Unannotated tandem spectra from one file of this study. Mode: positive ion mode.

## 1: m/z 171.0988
{"mzs": [67.9341,78.9489,78.9757,93.9725,94.9726,95.9720,96.9362,97.9357,107.0102,114.9395,121.0284], "intensities": [33,598,33,356,124,234,999,861,88,133,307]}

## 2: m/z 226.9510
{"mzs": [55.0529,58.0715,69.0697,90.9759,98.9830,123.0806,134.9932,137.0064,137.0571,164.9973,167.0217,197.0268], "intensities": [25,68,35,999,29,84,97,101,59,34,38,100]}

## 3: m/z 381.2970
{"mzs": [83.0836,100.1110,133.1021,133.1276,176.9218,197.0743,207.1029,277.1152,307.2055,308.2494,333.7079,353.7239,381.2985], "intensities": [155,376,286,25,108,162,68,100,139,42,63,139,999]}

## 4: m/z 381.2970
{"mzs": [45.0322,46.0665,57.0682,64.9776,101.0634,117.9575,168.1055,168.1509,199.0356,235.0211,237.0759,293.1330,299.1475,338.3737,349.1405,381.2988], "intensities": [525,371,67,345,36,136,663,22,134,200,288,539,169,401,294,999]}

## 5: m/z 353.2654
{"mzs": [40.9611,64.9761,72.0790,90.9759,97.0995,122.0714,157.1158,158.9632,164.9890,190.9715,202.1082,265.2502,293.0824,293.9968,295.2269,308.2621,321.1369,353.2682], "intensities": [947,346,476,447,641,999,485,725,483,278,207,149,447,257,295,815,388,790]}

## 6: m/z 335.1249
{"mzs": [85.1003,90.9763,91.0124,109.9655,117.9628,145.0299,226.8817,246.1411,247.0536,255.0633,275.0952,289.7873,307.0450,317.1513,317.2158,335.1227], "intensities": [97,219,7,74,111,32,31,30,146,78,203,113,95,91,117,999]}

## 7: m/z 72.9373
{"mzs": [41.0381,43.0180,43.0400,44.0502,45.0339,45.0514,55.9344,55.9652,56.1030,71.0677,72.9367], "intensities": [73,232,38,230,561,99,759,13,14,52,999]}

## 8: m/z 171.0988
{"mzs": [52.9482,53.9397,70.9391,78.0292,83.0280,92.9652,93.9656,97.9398,98.9349,117.0696,126.9734,128.1418,130.0760,130.1096,137.9663,138.0017,143.0576], "intensities": [360,805,470,310,578,999,306,988,433,300,240,110,621,24,959,76,385]}

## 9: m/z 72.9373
{"mzs": [41.0392,43.0190,43.0536,44.0131,44.0496,44.0700,45.0338,45.0538,46.0645,53.0395,53.9376,55.9347,55.9639,55.9830,72.9368], "intensities": [73,35,51,118,297,12,423,147,120,43,24,789,13,16,999]}

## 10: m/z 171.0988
{"mzs": [52.9405,72.0802,93.9661,94.9696,95.9520,96.9356,97.9383,98.0346,127.0511], "intensities": [22,158,403,82,256,159,999,28,328]}

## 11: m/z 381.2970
{"mzs": [52.9982,64.9769,93.0698,141.0210,141.0581,164.1151,164.1634,192.8387,283.0857,313.1929,335.1969,336.1654,345.1699,349.2329,353.3193,381.2939], "intensities": [260,222,369,209,14,388,21,22,135,229,36,80,135,139,50,999]}

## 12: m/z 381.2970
{"mzs": [84.9571,88.9771,111.1151,117.9587,117.9895,139.1420,185.8338,188.1068,193.9078,235.0247,267.1180,313.1596,333.0366,336.1613,348.9665,363.3197,364.3242,381.2941], "intensities": [220,129,202,433,22,230,56,59,88,236,183,83,225,252,99,153,189,999]}

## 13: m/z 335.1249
{"mzs": [74.0389,91.0530,109.0000,165.1214,181.9006,226.9184,228.9812,229.0247,229.0761,242.8829,245.1407,258.9943,259.0316,288.9859,303.2165,335.1238], "intensities": [188,17,42,48,53,24,191,16,34,117,91,182,10,50,40,999]}

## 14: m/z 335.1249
{"mzs": [64.9776,71.0873,90.9754,91.0560,100.1118,148.9349,148.9724,159.8972,228.9025,228.9837,243.2527,258.9973,318.2386,335.1264], "intensities": [22,236,113,146,105,253,17,109,80,150,233,294,122,999]}

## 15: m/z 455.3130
{"mzs": [64.9777,156.9860,250.9494,274.8015,290.7869,308.9197,317.8497,319.7790,329.1635,330.1727,337.8246,366.2208,386.9762,409.7890,410.7911,418.2109,452.7548,455.3135], "intensities": [39,40,124,34,81,43,39,37,29,11,26,25,30,12,9,11,9,999]}

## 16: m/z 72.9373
{"mzs": [42.0343,43.0187,43.0381,44.0505,45.0159,45.0343,45.0619,45.2089,55.0538,55.9347,56.1836,72.9372], "intensities": [372,216,104,902,140,999,11,27,91,577,29,908]}

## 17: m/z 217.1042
{"mzs": [55.0533,69.0683,72.9362,72.9652,90.9752,140.8684,217.1036], "intensities": [142,269,999,75,456,150,842]}

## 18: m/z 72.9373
{"mzs": [45.0345,45.0526,45.1901,46.0650,53.9387,55.9347,72.9367], "intensities": [999,225,15,358,66,890,812]}

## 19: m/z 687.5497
{"mzs": [64.9776,221.0859,269.2127,415.8730,432.0853,589.4721,593.0208,601.7900,601.8791,607.3143,613.8400,614.6154,641.9861,646.8582,669.5635,685.9314], "intensities": [111,686,68,635,281,535,379,999,41,133,224,132,843,259,235,101]}

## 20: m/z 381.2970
{"mzs": [73.0373,86.0973,89.0988,100.1104,111.1153,111.1472,139.0710,139.8714,167.1024,175.0249,195.0424,277.0231,293.1308,317.2103,331.0666,363.1224,363.1995,381.2970], "intensities": [232,402,207,120,248,12,118,106,150,194,229,72,47,163,41,385,16,999]}

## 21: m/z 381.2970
{"mzs": [47.0680,89.0593,167.0689,171.0462,172.0439,176.9688,201.1119,219.9789,238.0863,301.0589,317.3133,336.1704,343.2219,381.2998], "intensities": [108,175,150,48,137,195,226,204,573,396,255,138,79,999]}

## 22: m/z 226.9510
{"mzs": [57.0703,64.9774,90.9766,96.0431,137.0079,139.1113,152.9996,154.0097,167.0180], "intensities": [115,18,999,38,100,26,52,24,240]}

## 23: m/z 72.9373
{"mzs": [41.0392,41.1916,42.0333,43.0194,43.0553,44.0498,44.2532,44.2801,44.7632,45.0341,45.0529,45.1722,55.0538,55.9344,56.0498,58.0420,72.9372], "intensities": [124,12,263,105,105,999,11,11,15,471,87,13,22,238,70,121,593]}

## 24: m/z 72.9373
{"mzs": [42.0336,42.9987,43.0178,44.0489,45.0157,45.0338,45.1468,55.3735,55.9347,56.0504,56.0666,56.1161,72.9368], "intensities": [91,101,343,356,127,784,20,29,999,99,14,23,884]}

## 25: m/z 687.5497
{"mzs": [228.1355,231.9182,269.2470,278.8914,319.2224,414.8667,431.0884,433.0692,511.2447,551.0594,551.7801,559.8446,591.0010,609.2054,613.8755,619.5226,627.7101,687.5591], "intensities": [38,170,73,93,207,47,22,32,69,23,138,30,19,40,22,60,13,999]}

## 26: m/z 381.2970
{"mzs": [64.9768,65.0009,81.0126,90.9750,99.0787,105.0338,251.2137,286.7981,288.7984,288.8401,288.8781,307.1880,335.1917,349.1026,349.2261,381.2951], "intensities": [230,15,118,45,157,29,58,88,228,30,7,55,175,68,23,999]}

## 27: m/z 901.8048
{"mzs": [226.9467,339.2851,407.3167,440.8623,601.5159,602.5219,603.4685,603.5262,604.2305,604.5377,605.1254,605.5374,673.5673,752.7639,771.8220,884.7753,885.7853,901.7997], "intensities": [64,60,37,44,381,999,37,389,26,626,27,54,36,34,27,72,33,964]}

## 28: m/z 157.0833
{"mzs": [50.9528,52.9485,52.9754,69.0163,83.0837,94.9393,96.9380,96.9737,99.0627,100.9276,100.9649,110.0104,125.0582,125.1030,127.0543], "intensities": [146,999,25,151,31,101,817,15,14,70,49,53,461,21,112]}

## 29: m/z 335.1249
{"mzs": [112.0812,128.0567,198.9659,203.1048,233.0754,233.1098,255.1375,255.1860,271.1225,335.1219], "intensities": [9,33,19,153,142,24,261,20,39,999]}

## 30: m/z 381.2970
{"mzs": [61.0395,64.9760,91.0534,100.1144,109.0500,244.7845,246.2239,260.9128,263.8984,265.2729,312.8491,338.1760,339.9597,349.1413,381.2947], "intensities": [187,340,200,367,319,79,217,19,69,88,394,189,108,58,999]}

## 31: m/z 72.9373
{"mzs": [41.0392,42.0336,44.0128,44.0498,44.3293,45.0343,45.0436,45.1574,55.9351,57.0572,58.0237,72.9374], "intensities": [80,62,185,63,31,254,114,12,999,138,90,579]}

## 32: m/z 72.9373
{"mzs": [41.1223,43.0005,43.0168,43.2979,44.0127,44.0494,44.6934,45.0340,55.9346,55.9727,56.0509,58.0645,72.9367], "intensities": [15,130,71,39,90,33,25,566,999,16,34,231,313]}

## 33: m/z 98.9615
{"mzs": [43.0174,54.9369,55.0545,80.9738], "intensities": [152,32,220,999]}

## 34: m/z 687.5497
{"mzs": [200.9434,211.8988,226.9495,252.9064,253.8398,269.2022,316.9065,319.2206,358.3046,376.1229,415.8894,431.0876,432.0849,483.8086,483.8633,489.2274,619.5129,655.0146], "intensities": [337,191,378,253,306,885,398,168,209,115,407,207,93,400,999,212,175,718]}

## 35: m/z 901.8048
{"mzs": [67.0543,97.1015,123.1171,135.1165,158.9580,226.9510,245.2229,265.1897,587.5479,601.5160,602.5207,603.5302,604.5329,630.5463,697.9071,884.7747,885.7719,901.8019], "intensities": [32,40,47,55,26,78,73,29,26,347,999,157,303,31,27,87,29,615]}

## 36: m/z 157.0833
{"mzs": [51.9402,52.9476,52.9806,53.0587,55.0536,59.9304,65.9443,66.9462,68.9352,84.9373,92.9657,94.9425,96.9367,96.9695,97.9380,121.0827,124.9572], "intensities": [52,999,18,34,368,309,225,23,161,176,267,256,824,14,85,48,169]}

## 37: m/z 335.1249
{"mzs": [64.9785,65.0114,90.9741,196.8782,197.8816,209.0779,209.1194,243.2497,251.7933,258.9171,315.8669,335.1238], "intensities": [564,13,157,149,99,233,20,330,58,69,96,999]}

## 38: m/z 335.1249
{"mzs": [85.1003,91.0552,91.0891,137.0403,137.0782,152.0327,173.0452,189.0518,189.1086,198.9311,217.1193,221.0736,303.2285,335.1269], "intensities": [72,175,18,136,7,96,232,324,7,77,76,50,74,999]}

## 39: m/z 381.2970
{"mzs": [46.0637,64.9797,73.0375,88.9759,90.9761,98.1025,100.1101,140.9720,142.0939,151.1119,244.9289,272.9744,278.0720,294.1822,317.9781,337.2377,349.1675,381.2945], "intensities": [58,237,229,251,246,105,47,121,156,249,261,66,34,41,31,101,54,999]}

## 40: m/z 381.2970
{"mzs": [64.9774,90.9765,97.0998,97.1231,98.0985,108.9840,111.0421,111.0778,146.9106,176.9182,187.1497,211.1270,221.0652,269.0986,304.1176,349.2323,363.8089,381.2963], "intensities": [389,338,276,28,177,498,394,18,283,232,300,693,199,326,68,242,150,999]}

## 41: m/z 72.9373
{"mzs": [41.0395,43.6949,44.0125,44.0495,45.0338,46.2363,55.9345,55.9629,72.9365], "intensities": [201,17,172,35,555,11,649,15,999]}

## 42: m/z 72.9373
{"mzs": [41.0389,42.0340,43.0303,44.0499,44.1511,44.2552,44.9965,45.0342,45.0521,55.9350,55.9688,56.0502,56.0774,70.9418,72.9368], "intensities": [140,101,79,719,16,23,74,368,51,781,12,175,16,40,999]}

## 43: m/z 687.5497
{"mzs": [158.9603,226.9503,269.2045,282.8891,314.2012,317.1252,319.2197,336.9258,336.9943,340.9103,340.9491,430.0852,483.8724,515.7093,586.8979,610.5359,619.5162,621.0461], "intensities": [380,227,999,276,757,327,166,892,38,303,44,87,348,99,70,428,360,42]}

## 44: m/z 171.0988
{"mzs": [52.9473,57.9348,57.9609,93.9723,94.9728,95.9691], "intensities": [270,999,43,586,292,97]}

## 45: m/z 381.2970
{"mzs": [64.9759,81.0691,90.9729,109.0452,181.0810,206.9963,207.0326,225.9380,244.9315,265.1032,314.1412,342.8400,349.0963], "intensities": [548,653,204,93,756,999,56,248,81,528,388,77,277]}

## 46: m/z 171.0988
{"mzs": [53.9475,55.0541,55.0751,83.0882,93.9666,113.9699,139.0705], "intensities": [225,999,79,42,901,372,166]}

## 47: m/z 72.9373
{"mzs": [41.0389,42.0329,43.0185,44.0496,44.5006,45.0326,45.3095,55.9348,55.9702,72.9372], "intensities": [295,34,93,691,11,367,11,999,14,336]}

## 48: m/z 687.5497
{"mzs": [64.9765,82.9485,201.1576,269.2029,269.2467,331.8999,430.0877,430.1464,432.0924,433.7555,551.7126,653.5447,655.0679], "intensities": [736,181,927,556,39,247,999,55,275,189,178,320,64]}

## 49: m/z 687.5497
{"mzs": [60.9010,131.1536,223.0776,226.9440,269.2073,319.2134,319.2514,357.0644,459.8932,483.0136,550.9435,594.9925,624.9958,635.3556,635.4720,642.4961,655.1716,687.5573], "intensities": [8,135,40,39,56,105,17,106,45,150,27,104,46,172,7,55,19,999]}

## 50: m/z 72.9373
{"mzs": [41.0382,42.0337,42.9990,43.0185,43.0378,43.0536,44.0139,44.0499,44.0737,45.0338,46.0643,55.9346,56.0488,56.1449,56.4293,57.0571,70.0663,72.9374], "intensities": [184,159,83,83,171,181,95,999,27,169,31,848,137,34,42,63,83,625]}

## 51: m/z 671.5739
{"mzs": [85.1015,227.9579,303.2265,369.3536,640.2961,671.5733], "intensities": [5,7,115,9,5,999]}

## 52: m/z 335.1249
{"mzs": [45.0350,62.9834,64.9769,90.9754,93.9118,118.1208,129.0541,175.1482,187.1398,198.9733,231.0239,231.0754,247.1571,258.9945,277.0981,302.1881,303.2237,335.1256], "intensities": [237,171,223,70,89,142,44,48,65,233,108,98,41,93,37,66,144,999]}

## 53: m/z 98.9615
{"mzs": [55.0506,56.9419,70.9423,71.0475,80.9738], "intensities": [66,179,275,61,999]}

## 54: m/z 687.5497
{"mzs": [107.9803,117.0871,200.9513,283.0400,336.9087,336.9432,362.9275,374.9329,401.9777,415.8899,429.0918,432.0854,451.0993,552.8158,669.7435], "intensities": [34,630,999,326,278,74,121,192,375,207,648,664,501,107,241]}

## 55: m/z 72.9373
{"mzs": [41.0401,43.0173,44.0508,44.0795,44.9957,45.0333,45.4084,46.0652,46.0875,55.9341,56.2856,72.9370], "intensities": [58,177,190,14,65,751,64,231,20,579,48,999]}

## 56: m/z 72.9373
{"mzs": [41.0388,43.0012,43.6394,44.0128,44.0498,45.0338,55.9347,58.0665,72.9372], "intensities": [123,54,11,113,188,310,385,148,999]}

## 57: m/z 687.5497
{"mzs": [201.9606,224.1677,226.9503,269.2074,292.9563,319.2209,329.2426,347.8895,355.0717,396.1494,414.8915,430.0884,482.7993,483.7828,550.9805,552.1641,578.0155,671.1691], "intensities": [641,359,403,579,561,585,500,456,999,413,287,344,228,252,455,219,502,753]}

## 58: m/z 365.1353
{"mzs": [71.0829,80.9509,92.9811,117.9615,126.0516,126.0851,137.0400,185.0383,203.0496,231.0547,243.0947,273.1410,296.9983,307.2741,333.0480,333.2447,347.2083,365.1350], "intensities": [102,77,122,64,156,10,81,91,33,103,88,61,44,21,72,94,31,999]}

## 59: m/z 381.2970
{"mzs": [57.0698,88.9772,111.1211,149.0788,170.0917,172.9629,245.0710,250.1724,251.1772,257.0345,259.1136,262.0005,313.1367,314.1551,331.3267,381.2985], "intensities": [244,144,24,47,170,168,22,89,120,31,63,106,134,113,72,999]}

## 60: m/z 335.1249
{"mzs": [46.0652,88.9775,90.9753,91.0231,317.0376,332.2930,335.1243], "intensities": [88,140,194,7,129,31,999]}

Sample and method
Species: Homo sapiens
MS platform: 6545 Q-TOF LC/MS
Study: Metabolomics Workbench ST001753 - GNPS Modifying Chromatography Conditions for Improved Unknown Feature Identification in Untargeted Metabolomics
